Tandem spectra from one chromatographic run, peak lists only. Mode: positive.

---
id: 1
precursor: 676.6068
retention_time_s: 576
m_z: [139.0728, 141.0089, 157.1339, 173.1520, 175.1352, 184.8882, 187.1467, 195.1053, 200.9575, 204.1630, 222.9069, 228.1191, 238.9086, 256.2423, 269.2476, 282.1903, 283.2633, 296.2601, 297.2783, 305.2093, 306.0225, 330.7339, 357.1444, 369.4165, 386.2944, 389.2969, 391.2448, 395.3647, 457.3420, 505.9542, 519.3942, 521.0628, 549.5024, 641.4424, 651.7596, 676.6045]
RelativeIntensity: [2883, 2764, 4353, 3000, 4177, 3118, 3293, 4236, 3059, 4058, 2705, 3293, 4412, 2764, 6411, 3059, 2942, 2764, 5649, 3352, 3940, 3647, 3000, 3235, 3118, 3352, 3411, 3765, 4177, 3059, 3059, 2942, 3059, 2825, 3589, 10000]

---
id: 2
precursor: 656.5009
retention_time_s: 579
m_z: [87.0427, 89.0608, 115.0831, 115.1129, 119.0926, 140.0710, 140.9051, 168.9920, 173.1499, 183.1463, 214.1502, 221.1387, 243.1747, 256.2379, 283.6986, 284.8114, 301.8708, 302.8214, 307.2666, 336.8139, 352.8015, 353.2147, 367.2650, 369.6614, 375.1664, 463.3659, 519.4174, 553.3681, 567.4340, 571.4139, 578.4590, 603.5541, 610.7154, 623.5502, 631.4380, 648.9871]
RelativeIntensity: [8335, 6387, 6807, 8613, 7085, 7915, 6250, 6665, 6250, 7500, 7363, 7500, 8887, 7500, 6250, 6250, 6528, 6387, 7222, 7363, 9722, 7363, 6665, 6807, 6807, 6807, 7363, 8472, 8193, 9863, 7778, 7500, 6943, 7637, 10000, 7637]

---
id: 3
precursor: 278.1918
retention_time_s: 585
m_z: [82.9410, 90.9776, 135.0813, 137.0011, 149.0215, 165.1608, 193.8717, 205.0958, 208.8940, 219.1095, 220.1701, 233.1640, 242.8486, 243.8886, 261.8979]
RelativeIntensity: [4128, 6147, 3669, 1560, 10000, 3853, 4587, 5044, 4036, 3210, 4128, 1284, 4678, 5869, 4404]

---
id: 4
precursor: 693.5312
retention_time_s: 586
m_z: [101.0959, 115.1095, 138.0430, 167.2107, 169.1338, 173.1571, 175.1560, 189.1424, 191.9083, 216.0507, 218.9238, 232.1979, 249.2091, 252.8754, 262.8539, 269.7196, 270.2209, 274.6966, 283.2616, 297.2837, 298.2888, 298.7422, 299.2445, 311.2958, 395.8110, 398.8304, 445.3098, 479.0624, 525.2909, 629.5049, 670.4762, 686.0231, 688.4933, 690.6519, 691.6244, 693.5378]
RelativeIntensity: [3020, 7188, 3699, 3699, 3386, 7134, 4011, 3125, 4167, 3176, 3645, 3645, 5210, 3230, 3020, 5679, 3489, 3125, 10000, 5679, 3594, 3958, 3542, 3020, 3386, 3020, 3074, 3542, 3750, 3074, 2969, 3489, 4949, 4324, 4114, 3125]

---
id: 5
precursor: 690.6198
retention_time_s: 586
m_z: [80.9488, 115.0743, 115.1111, 123.1241, 145.1053, 161.0174, 173.1354, 173.1522, 174.1551, 176.1361, 196.1032, 216.9178, 217.2041, 225.0398, 232.8905, 233.2213, 239.1481, 241.2061, 244.1729, 269.2447, 279.2287, 281.2457, 283.2642, 284.2675, 298.2785, 311.2998, 334.9660, 356.7742, 379.2505, 437.2169, 486.7728, 540.7250, 686.5178, 687.8362, 688.4855, 690.6289]
RelativeIntensity: [2732, 3123, 5562, 2878, 2781, 2830, 2927, 6001, 2878, 2732, 3318, 3074, 2781, 3999, 2976, 3901, 3755, 3416, 3367, 2830, 4341, 2781, 10000, 4438, 3318, 3950, 2927, 3074, 2732, 2976, 3074, 3074, 2781, 2976, 2927, 6978]

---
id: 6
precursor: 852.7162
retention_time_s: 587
m_z: [133.0855, 211.2358, 217.1363, 229.1381, 242.1953, 254.1955, 255.2312, 255.2616, 256.2348, 269.2463, 270.2426, 283.2650, 283.3033, 284.2714, 284.3058, 297.2840, 298.2822, 314.7781, 324.8959, 327.2831, 334.8354, 343.7847, 347.9104, 357.1143, 366.7923, 378.9180, 447.3429, 545.8456, 558.7067, 620.9114, 639.6311, 682.5448, 683.7139, 808.0098, 849.6986, 852.7114]
RelativeIntensity: [1465, 1208, 1337, 1311, 1362, 1234, 6890, 1234, 1285, 5786, 1208, 10000, 3394, 2262, 1594, 1388, 1414, 1362, 1465, 1543, 1285, 1208, 1388, 1337, 1260, 1337, 1362, 1311, 1414, 1490, 1748, 1671, 1234, 2595, 1465, 7993]

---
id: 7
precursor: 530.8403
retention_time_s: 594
m_z: [96.0867, 132.9846, 158.9670, 158.9908, 184.8854, 185.8842, 206.8961, 220.0284, 226.9540, 227.9540, 228.1161, 242.8499, 242.9228, 252.8780, 255.9544, 257.9748, 262.9056, 282.8250, 283.2699, 294.9475, 295.0909, 309.3315, 327.1932, 362.9306, 364.9861, 381.0648, 394.8983, 409.1754, 414.7799, 415.7724, 437.8619, 452.7832, 462.9073, 463.9037, 465.2063, 484.8453]
RelativeIntensity: [2396, 2212, 4839, 2443, 2028, 2443, 1843, 2996, 10000, 1659, 2166, 2720, 1567, 1936, 3088, 1613, 2120, 1613, 1567, 3135, 2396, 3594, 2534, 1797, 2028, 2350, 1752, 1890, 1659, 2166, 2074, 2028, 2120, 1890, 1981, 1705]

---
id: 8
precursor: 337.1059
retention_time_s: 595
m_z: [137.1337, 158.9683, 184.8989, 200.8560, 268.1045, 268.9580, 319.2875, 337.1073]
RelativeIntensity: [4783, 6348, 4087, 2174, 5303, 1565, 4175, 10000]

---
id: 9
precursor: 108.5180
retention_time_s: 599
m_z: [77.9984, 86.0057, 87.0038, 88.0094, 88.0242, 88.9368, 89.9652, 90.9469, 95.0150, 95.0352, 96.0102, 97.0083, 98.0147, 98.9843, 99.0140, 99.9379, 100.0115, 100.0373, 104.0150, 105.0149, 106.0154]
RelativeIntensity: [1248, 4626, 10000, 970, 2374, 1005, 832, 6411, 1196, 1092, 4524, 1750, 4575, 780, 1543, 780, 1022, 1057, 1230, 867, 1543]

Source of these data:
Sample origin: Homo sapiens
Mass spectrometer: maXis
Sample: method: C18 positive ESI, maXis Q-TOF; material: skin swab, Foot; treatment: personal products resumed; clinical group: healthy; time: week 9
Study: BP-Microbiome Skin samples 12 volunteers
